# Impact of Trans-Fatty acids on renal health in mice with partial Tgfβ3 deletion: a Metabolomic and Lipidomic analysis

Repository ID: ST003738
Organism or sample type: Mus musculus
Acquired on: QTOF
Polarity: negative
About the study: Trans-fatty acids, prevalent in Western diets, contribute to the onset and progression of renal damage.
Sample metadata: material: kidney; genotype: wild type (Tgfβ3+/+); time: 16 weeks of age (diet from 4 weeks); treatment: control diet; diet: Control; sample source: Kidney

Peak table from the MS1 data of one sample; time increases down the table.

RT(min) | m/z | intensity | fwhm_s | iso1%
15.01 | 985.476 | 1.6e3 | 12 | -
15.01 | 1016.507 | 9.8e2 | 18 | -
15.01 | 1024.510 | 9.1e2 | 36 | -
15.02 | 777.562 | 2.4e3 | 34 | -
15.02 | 1040.540 | 2.0e3 | 37 | 77
15.02 | 955.528 | 1.6e3 | 20 | -
15.02 | 1050.500 | 1.5e3 | 40 | 63
15.02 | 786.559 | 1.3e3 | 33 | 59
15.02 | 1018.494 | 9.5e2 | 38 | 67
15.04 | 973.557 | 2.9e3 | 35 | 45
15.04 | 1013.528 | 2.7e3 | 35 | 79
15.04 | 1052.480 | 1.0e3 | 21 | -
15.04 | 1035.524 | 9.0e2 | 27 | -
15.04 | 1118.485 | 8.9e2 | 34 | -
15.06 | 982.519 | 3.1e3 | 61 | 60
15.06 | 795.546 | 1.4e3 | 58 | -
15.06 | 1095.494 | 1.1e3 | 27 | 82
15.06 | 128.933 | 9.3e2 | 38 | -
15.06 | 255.232 | 9.1e2 | 18 | -
15.06 | 1002.517 | 8.9e2 | 36 | -
15.07 | 966.537 | 2.0e3 | 33 | 67
15.07 | 1021.521 | 2.0e3 | 21 | 69
15.07 | 934.528 | 1.0e3 | 36 | 70
15.07 | 781.953 | 9.0e2 | 94 | -
15.09 | 981.521 | 1.9e3 | 38 | -
15.09 | 796.524 | 1.7e3 | 30 | -
15.09 | 986.506 | 1.2e3 | 18 | -
15.09 | 1015.523 | 1.1e3 | 30 | -
15.09 | 150.009 | 9.9e2 | 85 | -
15.11 | 923.629 | 2.0e3 | 11 | 50
15.11 | 950.505 | 1.4e3 | 51 | 74
15.11 | 294.182 | 9.1e2 | 98 | -
15.11 | 96.939 | 9.0e2 | 24 | -
15.11 | 129.936 | 9.0e2 | 52 | -
15.12 | 801.612 | 1.7e3 | 30 | -
15.14 | 751.458 | 2.0e3 | 18 | 43
15.16 | 770.383 | 1.7e3 | 18 | -
15.16 | 725.459 | 1.3e3 | 20 | 54
15.16 | 760.353 | 8.8e2 | 15 | -
15.17 | 780.411 | 1.3e3 | 20 | -
15.17 | 870.498 | 1.1e3 | 15 | -
15.19 | 902.489 | 1.6e3 | 19 | -
15.19 | 872.456 | 1.1e3 | 20 | -
15.19 | 830.498 | 9.2e2 | 11 | -
15.21 | 1009.540 | 1.0e3 | 45 | 84
15.21 | 771.386 | 1.0e3 | 12 | -
15.22 | 985.451 | 1.4e3 | 15 | -
15.22 | 821.561 | 1.0e3 | 21 | -
15.22 | 1044.479 | 8.8e2 | 17 | -
15.24 | 986.450 | 1.7e3 | 16 | 58
15.24 | 903.482 | 1.5e3 | 18 | 49
15.24 | 970.478 | 1.2e3 | 18 | 65
15.24 | 709.468 | 1.1e3 | 15 | -
15.24 | 158.893 | 9.0e2 | 44 | -
15.26 | 610.541 | 3.2e3 | 12 | 51
15.26 | 976.492 | 1.9e3 | 20 | 76
15.27 | 920.462 | 1.6e3 | 15 | -
15.27 | 1140.761 | 1.2e3 | 13 | 77
15.27 | 209.928 | 1.2e3 | 173 | -
15.29 | 226.027 | 9.8e2 | 43 | -
15.31 | 163.923 | 2.0e3 | 143 | -
15.31 | 1027.048 | 1.2e3 | 12 | 107
15.31 | 304.913 | 9.3e2 | 23 | -
15.32 | 390.906 | 9.3e2 | 6 | -
15.34 | 1004.045 | 2.1e3 | 15 | 123
15.34 | 329.029 | 9.4e2 | 30 | -
15.34 | 1028.054 | 9.3e2 | 8 | -
15.34 | 984.513 | 9.3e2 | 12 | -
15.36 | 966.100 | 2.3e3 | 13 | 67
15.36 | 726.536 | 1.5e3 | 19 | -
15.37 | 952.505 | 1.3e3 | 41 | -
15.37 | 969.102 | 1.0e3 | 51 | -
15.37 | 248.966 | 9.4e2 | 36 | -
15.37 | 949.156 | 9.3e2 | 131 | -
15.39 | 928.565 | 1.8e3 | 18 | -
15.39 | 893.454 | 1.5e3 | 14 | -
15.41 | 674.512 | 2.9e3 | 13 | 37
15.41 | 884.504 | 2.0e3 | 16 | -
15.41 | 352.860 | 1.2e3 | 18 | -
15.41 | 142.897 | 1.1e3 | 86 | -
15.42 | 894.474 | 1.4e3 | 72 | -
15.42 | 187.941 | 1.1e3 | 4 | -
15.42 | 375.951 | 9.3e2 | 64 | -
15.44 | 1030.703 | 2.4e3 | 11 | 78
15.44 | 920.486 | 1.7e3 | 21 | 77
15.44 | 1004.456 | 1.6e3 | 11 | 63
15.44 | 929.567 | 1.1e3 | 19 | -
15.44 | 307.856 | 8.8e2 | 32 | -
15.46 | 236.951 | 1.2e3 | 99 | -
15.46 | 988.483 | 1.1e3 | 14 | 77
15.46 | 161.894 | 1.0e3 | 26 | -
15.47 | 935.462 | 3.2e3 | 13 | -
15.47 | 745.554 | 1.8e3 | 47 | -
15.47 | 994.499 | 1.6e3 | 12 | 62
15.47 | 1003.452 | 1.3e3 | 13 | -
15.47 | 924.503 | 1.2e3 | 33 | -
15.47 | 1072.440 | 9.4e2 | 10 | -
15.51 | 930.580 | 2.5e3 | 24 | 61
15.51 | 1014.057 | 1.7e3 | 8 | 170
15.52 | 856.512 | 2.2e3 | 54 | 59
